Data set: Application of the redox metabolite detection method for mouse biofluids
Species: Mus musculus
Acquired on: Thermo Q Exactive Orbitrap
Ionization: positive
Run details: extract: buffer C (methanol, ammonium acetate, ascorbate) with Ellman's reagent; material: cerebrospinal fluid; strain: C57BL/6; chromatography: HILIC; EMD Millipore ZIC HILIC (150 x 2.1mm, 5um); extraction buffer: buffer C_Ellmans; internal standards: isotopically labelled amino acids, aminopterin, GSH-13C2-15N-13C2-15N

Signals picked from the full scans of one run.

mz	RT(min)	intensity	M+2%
791.792	19.63	8.5e4	-
716.828	19.63	7.4e4	-
550.837	19.63	7.3e4	-
234.930	19.63	6.0e4	-
601.846	19.63	5.6e4	-
769.809	19.63	4.9e4	-
689.773	19.63	4.8e4	-
128.964	19.63	3.9e4	-
853.792	19.63	3.8e4	-
139.050	19.63	3.4e4	-
554.814	19.63	3.2e4	-
299.182	19.63	2.9e4	-
750.302	19.63	2.7e4	-
236.112	19.63	2.2e4	-
128.914	19.65	9.8e4	-
447.849	19.65	8.3e4	-
435.854	19.65	5.8e4	-
497.855	19.65	4.7e4	-
98.984	19.65	3.9e4	-
413.859	19.65	3.8e4	-
168.938	19.65	3.0e4	-
571.849	19.65	2.4e4	-
425.286	19.68	1.0e5	-
273.167	19.68	7.6e4	-
342.886	19.68	6.0e4	-
643.837	19.68	4.7e4	-
425.867	19.68	4.5e4	-
930.727	19.68	3.6e4	-
526.830	19.68	3.4e4	-
316.905	19.68	2.2e4	-
667.792	19.70	9.7e4	-
656.802	19.70	9.6e4	-
762.765	19.70	7.1e4	-
128.945	19.70	6.6e4	-
215.125	19.70	5.6e4	-
173.078	19.70	5.2e4	-
206.943	19.70	4.9e4	-
111.117	19.70	2.7e4	-
164.136	19.70	2.2e4	-
539.163	19.70	1.8e4	-
561.828	19.73	1.1e5	-
212.936	19.73	9.4e4	-
603.819	19.73	8.7e4	-
771.783	19.73	8.5e4	-
466.841	19.73	8.2e4	-
954.682	19.73	7.1e4	-
488.839	19.73	5.9e4	-
795.737	19.73	5.9e4	-
700.765	19.73	5.5e4	-
888.739	19.73	4.9e4	-
393.863	19.73	4.3e4	-
950.736	19.73	4.0e4	-
901.701	19.73	3.6e4	-
312.907	19.73	3.5e4	-
626.788	19.73	3.3e4	-
806.727	19.73	3.3e4	-
677.812	19.73	3.1e4	-
128.968	19.73	2.5e4	-
142.967	19.73	2.4e4	-
171.099	19.75	1.1e5	-
802.784	19.75	1.1e5	-
738.811	19.75	1.1e5	-
583.810	19.75	1.0e5	-
581.837	19.75	1.0e5	-
634.819	19.75	1.0e5	-
729.792	19.75	9.4e4	-
886.765	19.75	9.1e4	-
740.784	19.75	8.8e4	-
833.784	19.75	8.6e4	-
709.782	19.75	8.2e4	-
837.727	19.75	8.0e4	-
835.755	19.75	7.6e4	-
487.841	19.75	7.1e4	-
932.702	19.75	7.0e4	-
822.740	19.75	5.2e4	-
917.764	19.75	5.2e4	-
234.907	19.75	5.0e4	-
542.320	19.75	3.5e4	-
943.688	19.75	3.3e4	-
186.956	19.75	3.2e4	-
509.849	19.75	3.1e4	-
160.120	19.75	3.1e4	-
803.284	19.75	3.0e4	-
268.103	19.75	2.7e4	-
96.957	19.75	2.7e4	-
647.780	19.75	2.6e4	-
941.718	19.75	2.3e4	-
226.097	19.75	2.2e4	-
197.153	19.75	2.1e4	-
139.086	19.75	2.0e4	-
398.884	19.78	1.1e5	-
276.914	19.78	9.6e4	-
128.915	19.78	8.3e4	-
696.818	19.78	6.4e4	-
897.756	19.78	5.9e4	-
864.782	19.78	5.6e4	-
753.746	19.78	5.1e4	-
727.819	19.78	4.8e4	-
811.801	19.78	4.4e4	-
519.822	19.78	3.8e4	-
